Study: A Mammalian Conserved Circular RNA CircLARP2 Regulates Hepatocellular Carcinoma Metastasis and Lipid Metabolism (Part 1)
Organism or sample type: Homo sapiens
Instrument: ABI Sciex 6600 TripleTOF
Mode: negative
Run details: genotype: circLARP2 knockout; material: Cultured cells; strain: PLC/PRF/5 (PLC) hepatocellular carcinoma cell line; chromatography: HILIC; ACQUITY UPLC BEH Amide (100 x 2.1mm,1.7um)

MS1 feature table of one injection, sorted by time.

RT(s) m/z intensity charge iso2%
316 1047.028 1.5e3 - -
316 381.008 1.3e3 - -
316 538.025 1.1e3 - -
316 79.502 1.1e3 - -
316 549.295 7.8e3 1 -
316 1055.052 7.4e3 1 -
316 921.051 6.9e3 - -
316 594.074 4.9e3 - -
316 891.035 4.6e3 - -
316 962.555 4.3e3 - -
316 632.036 3.3e3 - -
316 597.037 3.0e3 - -
316 637.241 2.3e3 - -
316 1059.035 2.2e3 - -
316 1180.402 2.0e3 - -
316 850.538 2.0e3 - -
316 79.582 2.0e3 - -
316 79.390 2.0e3 - -
316 783.030 2.0e3 - -
316 1097.719 2.0e3 - -
316 883.050 2.0e3 - -
316 538.010 1.6e3 - -
316 1153.072 1.6e3 - -
316 637.060 1.6e3 - -
316 925.057 1.2e3 - -
316 63.937 1.2e3 - -
316 1121.491 1.2e3 - -
317 1151.023 4.2e3 - -
317 1128.073 3.3e3 - -
317 732.004 2.4e3 - -
317 468.553 1.9e3 - -
317 512.068 1.9e3 - -
317 351.026 1.9e3 - -
317 226.027 1.8e3 - -
317 305.869 1.8e3 - -
317 866.046 1.2e3 - -
317 1097.744 1.1e3 - -
317 1180.729 1.1e3 - -
317 308.029 5.3e3 3 -
317 977.019 5.0e3 - -
317 619.020 3.4e3 - -
317 823.016 2.8e3 - -
317 958.033 1.7e3 1 -
317 269.027 1.6e3 - -
317 713.812 1.6e3 - -
317 702.007 1.6e3 - -
317 772.973 1.6e3 - -
317 865.021 1.1e3 - -
318 526.990 3.5e3 - -
318 1101.006 2.5e3 - -
318 784.031 1.2e3 - -
318 795.545 1.1e3 - -
319 1068.013 9.2e3 - -
319 637.048 2.1e3 - -
319 713.784 1.6e3 - -
319 627.020 1.6e3 - -
319 143.500 1.3e3 - -
319 374.006 1.2e3 - -
319 776.079 1.2e3 - -
319 850.524 1.1e3 - -
319 813.015 5.9e3 1 12
319 1055.572 2.6e3 - -
319 530.051 2.1e3 - -
319 422.999 1.2e3 - -
319 876.335 1.2e3 - -
319 309.029 1.2e3 - -
319 824.009 1.2e3 - -
319 1055.082 1.2e3 - -
320 222.325 5.3e3 - -
320 772.987 4.0e3 - -
320 455.013 2.2e3 - -
320 1141.009 2.1e3 - -
320 709.013 1.3e3 - -
320 1122.974 1.3e3 - -
320 1055.019 4.0e3 - -
320 701.031 2.5e3 1 -
320 891.529 2.2e3 - -
320 651.015 1.6e3 - -
320 747.072 1.4e3 - -
320 694.074 1.4e3 - -
320 1018.972 1.4e3 - -
320 897.025 1.2e3 - -
320 391.034 1.1e3 - -
320 775.004 1.1e3 - -
320 198.073 1.1e3 - -
320 632.060 1.1e3 - -
321 591.023 4.6e3 1 -
321 255.061 3.1e3 - -
321 1100.989 1.8e3 1 -
321 576.991 1.4e3 - -
321 978.036 1.3e3 - -
321 815.035 1.1e3 - -
321 1019.996 1.1e3 1 -
322 1150.034 6.8e3 - -
322 408.020 6.2e3 - -
322 1069.025 3.5e3 1 -
322 362.981 2.7e3 - -
322 381.008 2.6e3 - -
322 490.013 2.6e3 - -
322 1014.021 2.6e3 - -
322 1167.043 2.3e3 - -
322 326.018 1.9e3 - -
322 246.979 1.4e3 - -
322 1040.984 1.4e3 - -
322 978.016 1.4e3 1 -
322 1064.040 1.1e3 - -
322 1178.512 1.1e3 - -
322 456.020 1.1e3 - -
322 537.012 3.5e3 - -
322 1069.006 3.3e3 - -
322 173.058 3.3e3 - -
322 850.041 3.2e3 - -
322 654.031 2.7e3 - -
322 818.039 2.6e3 - -
322 572.014 2.5e3 - -
322 1056.036 1.8e3 - -
322 982.029 1.5e3 - -
322 947.054 1.2e3 - -
322 468.564 1.0e3 - -
323 740.004 9.0e3 - -
323 608.981 8.2e3 - -
323 444.987 7.8e3 - -
323 690.988 6.8e3 1 44
323 936.998 3.6e3 - -
323 610.988 2.9e3 - -
323 1018.998 2.6e3 - -
323 854.986 2.4e3 - -
323 320.995 2.0e3 - -
323 673.021 1.7e3 - -
323 362.083 1.6e3 - -
323 568.004 1.5e3 - -
323 609.996 1.4e3 - -
323 569.001 1.4e3 - -
323 896.027 1.4e3 - -
323 1067.515 1.1e3 - -
323 988.023 1.0e3 - -
323 827.051 1.0e3 - -
323 1103.008 1.0e3 - -
323 856.985 1.0e3 - -
323 668.985 1.0e3 - -
323 1141.075 1.0e3 - -
323 447.020 1.0e3 - -
324 385.815 5.2e3 - -
324 987.005 4.7e3 - -
324 891.012 4.3e3 - -
324 366.052 2.5e3 - -
324 217.032 2.5e3 - -
324 1059.036 2.3e3 - -
324 1183.002 2.0e3 - -
324 1000.984 2.0e3 - -
324 1108.009 1.5e3 - -
324 568.991 1.3e3 - -
324 690.092 1.2e3 - -
324 608.099 1.1e3 - -
324 181.013 5.0e3 - -
324 701.017 3.7e3 - -
324 862.019 3.6e3 - -
324 373.010 3.5e3 - -
324 1026.020 2.8e3 - -
324 463.007 2.6e3 - -
324 1082.992 2.4e3 - -
324 694.062 1.6e3 - -
324 381.000 1.6e3 - -
324 155.044 1.5e3 - -
324 977.997 1.3e3 1 -
324 458.091 1.2e3 - -
324 555.058 1.1e3 - -
325 591.023 7.2e3 - -
325 403.001 4.9e3 - -
325 1172.976 4.8e3 1 -
325 181.067 2.2e3 - -
325 896.009 1.6e3 - -
325 973.018 1.5e3 - -
325 209.000 1.4e3 - -
325 211.082 1.2e3 - -
325 444.070 1.2e3 - -
325 283.029 1.0e3 - -
325 702.033 1.0e3 - -
326 844.964 3.8e3 - -
326 433.040 1.6e3 - -
326 594.084 1.4e3 - -
326 663.050 1.3e3 - -
326 1164.995 1.2e3 - -
326 832.968 1.2e3 - -
326 526.074 1.1e3 - -
326 494.994 1.1e3 - -
326 447.029 1.1e3 - -
326 291.006 4.9e3 - -
326 837.983 2.9e3 - -
326 741.011 2.4e3 - -
326 444.090 2.1e3 - -
326 815.019 2.0e3 - -
326 569.011 1.4e3 - -
327 1090.974 7.5e3 1 12
327 690.995 3.6e3 - -
327 346.020 3.3e3 - -
327 918.982 2.7e3 1 -
327 282.979 2.5e3 - -
327 530.061 2.5e3 - -
327 943.006 1.5e3 - -
327 319.000 1.2e3 - -
327 1025.997 1.2e3 - -
327 156.989 1.2e3 - -
327 360.069 1.1e3 - -
327 99.006 6.0e3 - -
327 181.008 5.6e3 - -
327 61.018 4.5e3 - -
327 836.977 3.0e3 - -
327 264.013 2.9e3 - -
327 455.013 2.2e3 - -
327 284.049 2.0e3 - -
327 1009.981 1.8e3 - -
327 487.006 1.4e3 - -
327 253.031 1.4e3 - -
327 401.004 1.4e3 - -
327 709.980 1.2e3 - -
327 1001.978 1.1e3 - -
328 778.992 2.9e3 1 -
328 696.986 2.8e3 - -
328 212.090 1.6e3 - -
328 750.987 1.5e3 - -
328 565.010 1.2e3 - -
329 217.003 5.1e3 - -
329 696.998 2.8e3 - -
329 198.073 2.6e3 - -
329 590.969 2.6e3 - -
329 762.960 2.3e3 - -
329 417.040 2.1e3 - -
329 280.977 1.9e3 - -
329 116.971 1.7e3 - -
329 927.967 1.7e3 - -
329 143.993 1.6e3 - -
329 733.016 1.5e3 - -
329 430.065 1.5e3 - -
329 791.975 1.4e3 - -
329 1025.004 1.4e3 - -
329 1114.939 1.2e3 - -
329 360.985 1.1e3 - -
329 1106.957 1.0e3 - -
329 884.955 1.0e3 - -
329 919.964 1.0e3 - -
329 246.981 4.9e3 - -
329 614.985 3.1e3 1 -
329 754.976 3.1e3 - -
329 154.995 1.8e3 - -
329 701.032 1.7e3 - -
329 126.999 1.6e3 - -
329 791.989 1.5e3 - -
330 171.030 3.6e3 - -
330 130.086 1.8e3 - -
330 680.953 1.7e3 - -
330 196.062 1.2e3 - -
330 230.045 1.2e3 - -
331 826.448 2.0e3 - -
331 233.088 1.2e3 - -
331 146.080 1.1e3 - -
331 375.005 4.3e3 - -
331 557.109 4.1e3 - -
331 773.095 4.1e3 - -
331 487.090 3.7e3 - -
331 263.097 3.0e3 - -
331 680.127 1.6e3 - -
331 488.085 1.3e3 - -
331 406.081 1.0e3 - -
332 807.198 6.6e3 - -
332 403.070 3.6e3 - -
332 108.013 1.2e3 - -
333 545.146 8.9e3 1 -
333 239.063 7.6e3 - -
333 685.206 6.2e3 - -
333 433.060 6.1e3 - -
333 201.073 6.0e3 - -
333 432.095 5.5e3 - -
333 219.041 5.4e3 - -
333 626.092 3.5e3 - -
333 575.168 3.5e3 - -
333 210.035 3.3e3 - -
333 441.103 3.1e3 - -
333 543.125 2.8e3 - -
333 291.097 2.7e3 - -
333 78.958 2.4e3 - -
333 145.999 2.3e3 - -
333 259.073 2.3e3 - -
333 227.101 1.9e3 - -
333 787.381 1.8e3 - -
333 225.088 1.5e3 - -
333 202.049 1.4e3 - -
333 712.141 1.3e3 - -
333 246.059 8.1e3 - -
333 461.119 5.8e3 - -
333 656.181 5.1e3 - -
333 216.048 4.4e3 - -
333 180.066 3.9e3 - -
333 286.101 3.7e3 - -
333 173.017 3.1e3 - -
333 198.455 3.0e3 - -
333 182.042 3.0e3 - -
333 651.809 2.9e3 - -
333 516.126 2.2e3 - -
333 272.075 1.3e3 - -
333 788.397 1.2e3 - -
334 113.025 5.7e3 - -
334 157.123 2.6e3 - -
334 85.030 2.4e3 - -
334 87.771 2.0e3 - -
334 229.080 1.9e3 - -
334 226.081 1.8e3 - -
334 143.035 1.5e3 - -
335 128.033 8.9e3 - -
335 223.080 8.3e3 - -
335 364.052 5.3e3 - -
335 263.074 4.4e3 - -
335 328.125 4.2e3 - -
335 330.129 2.1e3 - -
335 698.206 1.4e3 - -
335 159.029 1.2e3 - -
335 258.072 6.9e3 - -
335 323.094 2.4e3 - -
335 411.126 2.3e3 - -
335 416.122 2.1e3 - -
335 405.097 2.1e3 - -
336 299.086 8.7e3 - -
336 589.214 4.8e3 - -
336 343.124 3.6e3 - -
336 260.074 3.2e3 - -
336 308.093 2.7e3 - -
336 476.147 2.6e3 - -
336 282.235 2.5e3 - -
336 518.170 2.5e3 - -
336 742.273 2.4e3 - -
336 880.412 2.4e3 1 23
336 458.142 2.0e3 - -
336 558.145 1.3e3 - -
336 452.136 1.3e3 - -
336 240.340 1.2e3 - -
336 137.034 1.1e3 - -
336 700.244 1.0e3 - -
337 226.043 7.6e3 - -
337 215.040 6.7e3 - -
337 365.116 4.0e3 - -
337 343.118 3.3e3 - -
337 340.157 3.1e3 - -
337 305.094 2.8e3 - -
337 428.705 2.3e3 - -
337 671.229 1.7e3 1 -
337 558.291 1.4e3 - -
337 429.213 1.4e3 - -
337 171.143 1.2e3 - -
337 302.094 7.9e3 - -
337 333.116 3.6e3 1 -
337 179.054 3.1e3 - -
337 726.382 2.4e3 1 -
337 417.128 1.5e3 - -
337 121.028 1.4e3 - -
337 188.021 1.1e3 - -
337 294.073 1.1e3 - -
337 456.106 1.0e3 - -
337 349.112 1.0e3 - -
338 181.071 8.6e3 - -
338 105.019 3.4e3 - -
338 184.022 3.2e3 - -
338 316.050 1.2e3 - -
338 197.030 1.0e3 - -
339 187.107 8.4e3 1 -
339 385.097 4.7e3 1 20
339 347.076 3.2e3 - -
339 159.077 2.7e3 - -
339 929.463 2.5e3 1 -
339 245.125 2.3e3 - -
339 234.048 1.9e3 - -
339 72.992 1.8e3 - -
339 279.069 1.5e3 - -
339 398.175 1.5e3 - -
339 177.039 1.5e3 - -
339 75.009 1.2e3 - -
339 196.058 1.1e3 - -
340 89.025 4.1e3 - -
340 367.206 3.1e3 1 -
340 343.050 2.5e3 - -
340 175.072 2.2e3 - -
340 375.106 1.2e3 - -
340 181.008 1.2e3 - -
340 156.049 1.1e3 - -
340 119.034 1.1e3 - -
340 131.036 1.1e3 - -
340 248.972 1.0e3 - -
340 221.066 1.0e3 - -
340 149.045 8.8e3 1 -
340 420.199 7.6e3 1 -
340 230.066 2.9e3 - -
340 564.251 2.6e3 - -
340 116.046 1.5e3 - -
340 171.138 1.3e3 - -
340 201.023 1.2e3 - -
340 325.079 1.0e3 - -
341 366.121 7.7e3 1 -
341 257.087 7.6e3 - -
341 514.681 2.2e3 1 -
341 559.170 2.1e3 1 -
341 146.081 1.4e3 - -
